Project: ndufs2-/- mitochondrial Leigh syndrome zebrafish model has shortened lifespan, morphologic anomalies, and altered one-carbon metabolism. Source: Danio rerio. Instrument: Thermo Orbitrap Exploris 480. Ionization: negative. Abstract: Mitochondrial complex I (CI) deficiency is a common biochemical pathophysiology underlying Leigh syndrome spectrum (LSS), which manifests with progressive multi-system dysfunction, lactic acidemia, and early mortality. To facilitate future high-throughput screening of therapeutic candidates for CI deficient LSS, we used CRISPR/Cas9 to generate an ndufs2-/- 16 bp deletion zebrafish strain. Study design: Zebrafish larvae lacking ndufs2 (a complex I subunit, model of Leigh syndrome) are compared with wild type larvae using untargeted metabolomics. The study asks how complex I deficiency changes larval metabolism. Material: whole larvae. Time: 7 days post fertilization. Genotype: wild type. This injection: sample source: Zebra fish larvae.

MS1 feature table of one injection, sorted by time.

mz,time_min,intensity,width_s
264.976,9.59,1.3e6,11
789.446,9.59,1.2e6,10
538.950,9.59,8.2e5,16
627.933,9.59,7.7e5,11
525.465,9.59,7.5e5,10
1056.923,9.59,6.8e5,7
272.481,9.59,6.6e5,9
408.012,9.59,6.4e5,17
607.925,9.59,5.9e5,10
789.947,9.59,5.3e5,9
427.020,9.59,5.2e5,13
685.948,9.59,5.0e5,11
800.432,9.59,5.0e5,13
1042.945,9.59,5.0e5,10
1053.932,9.59,4.4e5,10
466.003,9.59,4.2e5,13
126.498,9.59,4.1e5,14
476.991,9.59,3.9e5,9
641.913,9.59,3.5e5,14
312.469,9.59,3.5e5,14
532.451,9.59,3.4e5,9
1050.935,9.59,3.4e5,10
573.964,9.59,3.3e5,16
508.013,9.59,3.2e5,13
278.952,9.59,3.1e5,9
158.924,9.59,2.9e5,9
558.912,9.59,2.9e5,13
618.933,9.59,2.8e5,11
300.455,9.59,2.8e5,11
1037.959,9.59,2.4e5,10
1093.009,9.59,2.3e5,19
1072.909,9.59,2.3e5,11
236.993,9.59,2.2e5,16
114.996,9.59,2.1e5,6
576.954,9.59,1.9e5,23
110.025,9.59,1.5e5,21
126.497,9.59,1.5e5,16
288.084,9.59,1.4e5,27
285.480,9.61,2.1e6,11
609.962,9.61,1.5e6,23
154.015,9.61,7.4e5,11
174.993,9.61,7.3e5,14
535.953,9.61,6.9e5,16
528.466,9.61,4.8e5,13
830.947,9.61,4.2e5,16
587.964,9.61,4.2e5,6
279.234,9.61,4.2e5,192
105.020,9.61,3.9e5,19
570.964,9.61,3.9e5,9
568.954,9.61,3.7e5,10
583.967,9.61,3.6e5,17
311.970,9.61,2.8e5,13
171.067,9.61,2.8e5,31
841.433,9.61,2.6e5,10
335.481,9.61,2.2e5,7
874.281,9.61,2.0e5,10
391.021,9.61,1.4e5,14
134.047,9.63,2.2e6,14
505.999,9.63,1.3e6,14
180.088,9.63,4.6e5,23
565.932,9.63,3.9e5,13
161.009,9.63,3.2e5,7
263.471,9.63,3.2e5,7
516.961,9.63,2.7e5,9
1056.938,9.63,2.6e5,16
226.778,9.63,2.5e5,13
111.020,9.63,2.4e5,90
271.228,9.63,2.0e5,72
195.992,9.66,9.0e5,10
281.965,9.66,4.6e5,17
152.003,9.66,4.3e5,11
124.041,9.66,4.0e5,201
124.008,9.66,3.1e5,9
506.012,9.66,3.0e5,16
125.025,9.66,2.8e5,17
590.987,9.66,2.7e5,11
323.038,9.66,2.3e5,26
196.073,9.66,1.9e5,27
298.247,9.66,1.6e5,21
803.933,9.66,1.4e5,10
266.152,9.66,1.3e5,13
373.100,9.66,1.2e5,6
248.974,9.68,1.7e6,10
209.031,9.68,1.0e6,7
565.956,9.68,8.8e5,17
166.976,9.68,3.8e5,9
252.993,9.68,3.1e5,7
203.030,9.68,2.4e5,16
178.960,9.68,1.4e5,11
96.009,9.68,1.4e5,49
297.281,9.68,1.3e5,21
513.975,9.68,1.2e5,6
250.039,9.71,1.6e6,6
155.002,9.71,1.4e6,49
241.980,9.71,3.9e5,14
285.271,9.71,2.9e5,10
547.958,9.71,2.4e5,19
132.031,9.71,1.7e5,23
129.039,9.71,1.3e5,16
308.979,9.71,1.2e5,9
